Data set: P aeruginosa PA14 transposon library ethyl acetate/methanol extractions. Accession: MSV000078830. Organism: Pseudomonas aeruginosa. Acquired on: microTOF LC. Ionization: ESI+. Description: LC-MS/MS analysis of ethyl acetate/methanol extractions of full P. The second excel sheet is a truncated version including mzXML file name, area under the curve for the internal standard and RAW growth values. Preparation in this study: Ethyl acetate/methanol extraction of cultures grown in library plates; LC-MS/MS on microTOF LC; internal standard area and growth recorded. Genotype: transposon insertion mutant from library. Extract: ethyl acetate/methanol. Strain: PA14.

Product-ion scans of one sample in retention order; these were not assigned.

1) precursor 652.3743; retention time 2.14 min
181.093 11
183.148 4
198.124 4
208.108 10
209.095 13
210.098 4
211.144 18
212.163 4
213.125 7
217.118 39
218.119 4
226.122 9
276.179 12
295.169 5
296.173 5
314.174 100
315.175 35
321.195 8
322.180 22
323.181 7
332.134 8
339.206 32
340.213 10
359.184 4
361.192 5
379.120 5
419.214 4
427.250 6
436.248 8
461.655 6
509.753 5
511.683 5
634.356 15
635.370 8
636.344 4
652.368 15

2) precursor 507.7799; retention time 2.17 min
70.064 12
110.072 27
155.093 11
163.090 11
180.111 10
181.102 15
182.096 12
183.150 14
191.079 22
208.114 17
213.126 23
217.119 100
218.121 11
226.120 11
235.121 23
237.118 24
246.123 21
249.102 15
266.129 33
295.162 10
314.172 80
315.171 11
322.185 9
328.175 23
328.693 8
345.165 33
346.154 27
347.158 8
363.180 43
364.173 15
446.212 20
473.222 12
474.214 20
475.217 12
476.248 9
491.230 16

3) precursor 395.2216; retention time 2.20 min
84.961 8
86.094 9
93.041 8
98.056 7
110.073 100
111.092 7
120.081 13
155.096 51
168.099 9
169.126 8
182.115 7
191.082 7
198.986 7
203.123 7
209.099 11
217.119 31
220.120 6
221.110 11
225.164 11
229.156 7
233.119 7
235.119 8
239.074 6
244.166 8
249.098 36
252.098 7
266.128 47
267.126 11
272.146 12
284.179 6
327.168 8
328.142 8
334.170 6
339.206 7
345.165 10
346.166 10

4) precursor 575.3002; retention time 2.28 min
70.069 9
98.061 9
102.063 8
120.082 15
126.058 12
153.111 7
197.130 7
198.121 12
199.144 6
200.121 7
205.084 7
206.126 7
211.149 9
217.133 30
218.136 13
226.121 38
228.130 6
234.115 19
244.126 18
245.131 50
253.142 8
263.137 6
308.131 7
316.138 8
323.179 12
331.160 47
332.147 6
341.178 12
362.157 7
383.201 7
428.217 100
428.779 9
429.218 12
447.259 17
461.265 6
530.285 8

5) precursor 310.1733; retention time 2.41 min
70.066 26
84.081 37
104.051 26
110.069 7
115.084 8
120.088 22
121.088 10
129.097 6
130.087 18
136.072 6
147.113 27
159.099 7
169.034 8
173.119 7
180.082 10
181.098 9
188.072 8
190.035 6
199.121 5
209.129 8
213.037 7
217.135 46
218.141 8
226.145 5
227.126 9
237.146 5
244.167 100
245.174 13
260.075 7
263.095 8
281.820 6
283.127 5
288.147 6
292.175 7
300.171 22
301.170 10

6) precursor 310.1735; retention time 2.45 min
70.065 13
71.064 7
84.079 10
86.069 4
104.054 9
120.082 37
121.995 5
124.052 5
125.067 4
129.108 15
130.083 8
131.085 5
142.131 5
147.112 31
148.074 7
149.988 5
152.071 7
158.987 6
171.062 5
187.138 4
190.149 4
206.125 4
207.051 4
209.129 11
217.133 58
217.894 2
218.137 6
226.149 9
227.122 8
228.140 6
236.146 4
244.165 100
245.167 8
280.004 5
283.191 5
300.177 9

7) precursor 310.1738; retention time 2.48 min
70.066 23
84.081 34
99.093 8
101.108 7
102.053 7
104.058 19
105.056 6
120.083 35
125.077 7
129.102 30
130.088 28
132.094 6
146.087 6
147.115 25
148.116 8
153.103 7
176.008 6
181.096 11
189.052 6
199.067 7
209.125 13
217.138 50
218.131 11
219.146 7
226.150 11
227.157 15
232.079 9
238.128 7
244.166 100
245.132 12
255.102 6
266.154 9
283.151 7
292.099 6
300.174 19
302.163 7

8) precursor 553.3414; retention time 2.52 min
70.064 4
167.082 6
183.149 20
184.110 11
195.076 8
211.146 14
212.104 28
229.155 100
230.157 11
239.141 2
264.134 3
267.134 11
280.170 3
292.130 4
307.173 4
308.160 7
309.148 16
325.187 15
326.177 9
343.197 10
344.194 2
422.234 2
423.223 5
440.252 15
441.256 6
536.309 2
553.336 10

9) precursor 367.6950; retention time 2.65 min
70.063 3
84.082 3
96.065 4
109.058 5
110.077 11
111.064 4
116.075 11
117.073 5
136.087 6
151.044 4
167.081 30
168.079 4
180.082 3
197.096 5
209.100 4
217.137 10
223.155 3
224.105 12
225.098 3
226.153 5
227.144 4
228.067 3
235.109 3
243.132 4
244.163 21
245.168 4
250.053 5
252.143 4
253.084 5
264.141 4
268.093 100
269.100 9
275.140 3
315.164 4
336.159 7
364.168 4

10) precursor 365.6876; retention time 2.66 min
84.041 8
107.051 6
109.066 20
110.070 11
116.071 8
120.082 18
122.066 12
130.087 10
139.085 7
150.105 10
162.100 9
167.080 55
195.080 7
209.092 7
217.136 29
218.100 6
222.100 7
224.106 23
226.153 21
244.162 27
245.137 7
250.090 10
256.081 6
257.092 8
265.115 8
268.092 100
269.088 24
270.092 11
273.030 8
285.158 9
297.121 7
314.124 7
336.153 18
337.158 8
339.117 10
356.122 9

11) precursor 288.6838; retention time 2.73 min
69.999 11
70.063 20
95.056 9
109.942 4
110.071 74
116.069 8
121.039 7
136.028 6
138.065 7
149.107 6
153.111 6
159.067 6
164.115 7
173.102 5
178.136 67
179.136 7
180.150 7
184.055 7
193.132 6
198.025 8
201.105 5
206.127 20
214.080 8
223.156 100
224.162 20
233.139 10
234.117 7
241.108 6
242.129 7
244.116 4
251.151 20
252.139 7
263.147 6
270.183 8
273.124 8
286.106 5

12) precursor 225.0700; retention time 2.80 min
125.041 8
128.046 8
152.048 40
153.048 20
162.072 10
171.049 8
178.035 6
179.060 100
180.064 46
184.965 8
185.069 11
197.076 11
207.060 14
208.063 5
209.087 9
211.106 9
217.978 8

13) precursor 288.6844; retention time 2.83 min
70.063 5
82.049 4
92.955 4
95.062 4
110.071 73
111.075 5
116.071 23
117.076 4
119.056 6
122.069 5
137.071 5
138.076 4
144.114 4
146.056 4
148.089 6
149.107 10
152.103 6
155.095 4
161.067 3
166.062 4
178.132 66
179.137 8
182.123 3
189.106 4
190.141 5
205.148 5
206.129 6
207.124 5
223.157 100
224.158 17
244.097 4
251.153 11
254.879 3
259.192 3
267.101 4
286.192 3

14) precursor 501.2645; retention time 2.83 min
120.085 7
136.077 23
155.081 22
172.106 14
183.150 25
184.073 7
185.095 9
204.138 14
213.088 42
217.123 13
229.099 34
230.113 100
230.199 7
231.114 15
239.123 7
240.081 14
240.177 16
245.128 23
252.136 31
257.120 12
261.125 28
267.104 7
284.169 7
285.193 7
286.203 7
308.165 7
337.132 8
337.223 46
338.230 8
365.212 13
387.201 10
399.206 13
403.229 7
476.231 13
484.316 7
485.287 7

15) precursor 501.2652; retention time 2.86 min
70.067 14
98.058 5
136.075 9
155.079 24
172.103 5
183.151 42
188.116 6
204.132 13
213.089 28
217.132 25
230.113 100
231.116 9
232.112 6
233.126 12
240.167 18
245.127 26
248.046 5
252.136 22
253.132 6
261.123 21
301.182 12
318.152 5
329.184 10
337.223 48
338.228 10
342.183 7
365.216 10
368.925 7
371.193 7
373.147 5
380.200 6
390.200 10
399.204 6
415.202 9
476.258 5
484.283 6

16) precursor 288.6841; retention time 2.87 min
70.068 14
83.062 6
86.040 7
86.093 18
93.047 8
95.058 7
110.072 99
111.079 7
116.069 29
117.099 9
121.040 7
139.070 9
145.064 8
146.095 7
152.134 7
156.091 7
161.108 7
177.100 6
178.134 100
179.138 8
180.142 8
181.110 7
188.116 8
193.167 8
206.136 12
207.133 13
217.902 10
222.166 13
223.158 85
224.160 24
225.150 10
233.139 5
251.149 56
252.149 8

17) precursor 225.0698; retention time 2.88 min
125.034 7
129.043 7
147.067 6
152.056 7
153.040 10
170.072 15
179.060 100
180.070 26
181.076 9
197.072 12
198.079 7
207.055 44
208.066 10
209.055 6

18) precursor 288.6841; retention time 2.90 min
69.042 6
70.070 12
71.065 7
86.096 11
95.066 7
96.071 5
98.093 6
108.056 5
109.079 5
110.072 94
111.072 8
116.066 16
117.075 6
121.047 10
138.065 8
141.107 7
151.126 7
155.105 5
159.059 6
162.104 8
166.093 7
172.081 6
178.135 100
181.106 6
183.140 6
206.034 5
211.152 7
215.079 7
223.154 53
224.159 15
226.155 8
234.117 8
246.143 5
251.151 25
263.137 6
270.194 5

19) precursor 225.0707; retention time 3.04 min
136.020 5
146.056 4
152.047 13
153.048 3
170.063 6
171.056 7
179.060 100
180.061 12
181.077 11
195.059 4
196.090 8
197.073 7
207.059 30
208.066 10
209.064 5
213.055 4

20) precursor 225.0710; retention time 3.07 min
101.950 4
128.053 3
147.028 6
152.050 9
153.048 5
171.054 5
179.062 100
180.066 14
181.080 5
189.052 3
196.085 3
197.074 5
207.055 32

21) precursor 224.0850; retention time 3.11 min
141.069 2
152.053 8
170.059 4
171.060 6
179.060 100
180.063 20
181.080 10
182.080 2
195.094 3
196.079 4
197.078 9
207.057 25
208.060 10
224.085 10

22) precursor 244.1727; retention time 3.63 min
158.058 7
159.070 46
160.068 9
168.081 7
170.055 6
172.075 14
173.076 5
174.051 5
175.058 4
177.037 9
184.075 36
185.086 5
186.111 7
207.097 10
242.158 11
244.169 100

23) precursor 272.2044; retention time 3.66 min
108.043 12
130.058 13
144.060 16
158.064 13
159.071 66
160.071 27
168.082 26
169.972 13
172.077 16
173.081 14
184.070 48
185.081 37
186.084 11
187.103 18
198.092 11
270.186 100

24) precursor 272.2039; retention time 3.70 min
130.073 4
158.056 4
159.066 48
160.072 10
172.077 20
173.077 6
184.076 19
185.086 19
186.089 11
194.970 4
202.101 8
225.112 6
228.144 4
253.030 4
270.184 23
272.202 100

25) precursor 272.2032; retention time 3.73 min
81.065 6
143.075 5
158.064 7
159.072 29
160.072 17
161.067 4
162.053 11
167.059 5
168.082 7
172.076 38
175.062 8
176.075 4
183.071 5
184.076 38
185.087 20
186.090 12
188.033 6
198.088 4
202.086 5
214.117 6
233.158 5
247.033 5
270.187 61
272.202 100

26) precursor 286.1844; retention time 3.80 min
133.048 7
135.078 8
139.048 10
143.090 9
144.037 8
146.060 5
147.036 8
148.081 6
158.080 8
159.068 100
160.075 8
162.061 13
172.080 12
175.062 14
176.075 11
184.078 28
185.084 14
186.057 14
188.073 29
191.038 9
198.091 22
200.076 7
202.091 15
212.103 10
225.150 8
226.126 8
227.114 9
268.175 5
270.185 98
271.200 16
284.203 15
286.182 40

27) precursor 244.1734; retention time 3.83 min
84.961 3
120.046 4
130.065 8
137.078 4
146.064 3
159.068 62
160.073 16
164.025 3
172.076 27
173.081 5
173.153 6
175.063 21
182.915 9
184.079 16
185.080 6
186.075 4
198.083 4
199.076 4
237.863 4
242.153 12
244.171 100

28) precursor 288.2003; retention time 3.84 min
111.098 5
129.071 5
132.075 8
144.054 7
154.074 5
158.064 8
159.069 54
162.058 7
163.055 5
172.076 21
173.079 10
174.060 6
175.064 16
176.066 6
183.070 6
184.074 23
185.077 13
186.063 9
187.089 7
189.078 5
190.976 6
191.047 5
198.091 27
200.103 5
215.119 6
226.131 5
238.128 7
240.139 5
243.151 5
268.164 5
270.079 6
270.186 100
271.195 11
272.198 15
286.183 36
288.196 81

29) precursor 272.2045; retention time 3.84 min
130.069 5
131.071 4
144.045 4
158.984 3
159.068 80
160.069 9
162.059 5
168.086 3
172.077 24
172.826 3
173.074 4
175.074 5
176.073 4
183.076 4
184.076 26
185.090 19
186.087 8
188.072 3
197.076 3
198.097 7
199.094 4
200.094 3
202.118 3
246.102 4
270.186 42
272.202 100

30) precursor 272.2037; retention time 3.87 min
130.058 4
146.056 2
147.063 3
156.083 3
158.056 5
159.068 41
168.086 6
172.074 15
173.079 8
175.062 15
182.102 3
184.074 26
185.084 12
186.089 7
187.103 2
187.914 3
189.087 3
198.089 5
201.112 5
202.091 3
212.107 3
228.132 3
229.165 3
270.185 63
272.201 100

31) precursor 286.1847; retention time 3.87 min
95.080 21
121.039 14
130.063 19
132.043 17
135.041 15
146.064 16
158.064 15
159.069 100
160.073 13
162.055 75
163.055 14
172.079 73
173.077 16
175.065 67
176.071 13
184.075 48
185.085 22
186.057 28
187.050 22
188.072 11
189.078 19
198.094 49
199.099 19
200.105 26
203.093 18
212.107 16
222.099 19
226.117 14
227.134 16
230.122 13
240.139 20
261.124 15
268.169 13
270.176 36
271.179 15
286.183 82

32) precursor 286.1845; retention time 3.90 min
100.022 10
120.088 11
130.066 17
133.078 12
144.041 10
146.050 11
147.067 8
158.056 10
159.070 60
160.073 9
161.107 7
162.058 17
163.047 8
171.062 10
172.076 23
173.086 17
174.064 7
175.062 23
176.070 19
178.128 12
183.067 13
184.072 39
185.086 9
186.089 23
188.074 12
198.090 25
199.096 40
202.087 16
205.020 8
212.117 9
223.089 8
241.158 7
268.164 7
270.175 20
284.175 16
286.184 100

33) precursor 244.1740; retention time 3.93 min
92.059 2
130.062 3
145.054 1
158.062 3
159.068 61
160.072 10
172.076 22
173.081 3
175.067 2
184.077 10
185.081 6
186.094 4
242.156 8
244.171 100

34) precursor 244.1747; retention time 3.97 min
130.067 4
158.060 2
159.069 100
160.073 8
172.076 32
173.083 6
175.065 3
185.085 3
186.091 4
242.156 4

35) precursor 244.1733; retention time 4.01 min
159.069 54
160.074 6
172.075 15
175.062 19
184.081 5
185.141 4
186.090 5
244.170 100

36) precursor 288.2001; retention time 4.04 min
120.046 10
130.069 10
133.092 8
144.017 8
146.056 15
147.070 15
158.058 16
159.069 100
160.073 24
162.053 34
169.989 10
172.077 44
173.073 11
175.063 25
176.067 14
183.074 17
184.076 73
184.167 11
185.082 22
186.086 44
187.062 20
188.074 13
189.070 18
193.017 9
197.085 9
198.089 55
199.074 12
200.074 12
210.089 8
213.111 8
226.126 24
228.124 8
230.112 10
270.187 28
271.190 15
286.183 98

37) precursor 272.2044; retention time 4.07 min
101.025 1
145.054 2
146.064 2
156.075 1
158.062 3
159.068 53
160.071 7
162.055 3
168.079 3
170.063 2
172.077 20
173.082 2
175.065 3
176.067 2
183.071 1
184.077 19
185.084 13
186.091 11
187.085 1
188.068 2
198.097 4
200.113 1
212.106 3
229.180 2
256.163 1
270.187 29
272.202 100

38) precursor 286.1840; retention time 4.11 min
128.060 4
131.071 4
132.087 4
147.062 4
156.080 6
158.060 16
159.069 57
160.072 10
161.075 4
162.054 18
171.079 6
172.080 9
173.077 5
174.054 9
175.063 42
176.072 4
180.082 4
183.070 18
184.076 22
185.077 10
186.089 15
188.070 7
198.091 36
199.100 11
200.071 6
202.087 5
212.108 18
214.128 5
216.099 4
226.122 7
227.124 4
240.143 8
264.918 5
270.186 10
284.208 5
286.183 100

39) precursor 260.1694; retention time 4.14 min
146.062 5
147.069 6
159.068 5
161.043 1
172.077 1
174.053 1
175.063 42
176.065 5
188.071 7
189.077 4
260.166 100

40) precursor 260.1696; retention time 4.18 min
146.061 5
147.068 8
148.074 1
159.069 1
162.056 1
175.065 35
176.069 4
188.072 6
189.076 2
258.181 1
260.168 100
